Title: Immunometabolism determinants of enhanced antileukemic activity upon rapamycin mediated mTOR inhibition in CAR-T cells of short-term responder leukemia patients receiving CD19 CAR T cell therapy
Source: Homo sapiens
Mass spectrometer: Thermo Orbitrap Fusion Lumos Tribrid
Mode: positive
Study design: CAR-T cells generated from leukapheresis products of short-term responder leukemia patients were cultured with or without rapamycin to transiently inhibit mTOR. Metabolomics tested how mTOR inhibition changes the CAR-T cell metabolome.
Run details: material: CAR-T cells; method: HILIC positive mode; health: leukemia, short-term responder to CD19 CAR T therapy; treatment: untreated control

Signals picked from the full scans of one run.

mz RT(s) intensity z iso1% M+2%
664.999 628 1.3e6 - - -
354.009 628 8.5e5 - - -
802.520 629 1.5e6 - - -
272.006 629 1.2e6 - - -
75.446 629 1.0e6 - - -
747.001 629 8.1e5 - - -
116.071 629 8.0e5 - - -
128.754 629 8.9e5 - - -
108.253 629 8.5e5 - - -
108.250 630 9.8e5 - - -
75.447 630 8.5e5 - - -
283.014 630 8.1e5 - - -
84.557 630 6.7e5 - - -
273.800 630 6.3e5 - - -
87.751 630 8.7e5 - - -
556.009 631 1.1e6 - - -
87.750 631 9.9e5 - - -
128.751 631 7.6e5 - - -
264.322 631 6.4e5 - - -
543.982 632 9.2e5 - - -
146.019 632 8.0e5 - - -
526.988 633 6.9e5 - - -
638.999 634 1.5e6 - - -
744.006 634 1.2e6 - - -
721.002 634 7.9e5 - - -
102.128 634 6.2e5 - - -
803.004 634 4.8e5 - - -
562.991 634 1.5e6 - - -
83.060 634 1.1e6 - - -
295.001 634 1.0e6 - - -
644.994 634 8.7e5 - - -
150.000 634 7.2e5 - - -
268.096 634 5.0e5 - - -
251.037 634 3.9e5 - - -
131.118 635 1.5e6 - - -
104.988 635 6.4e5 - - -
143.048 635 6.0e5 - - -
508.990 636 3.3e5 - - -
228.984 636 1.6e5 - - -
359.124 636 2.4e5 - - -
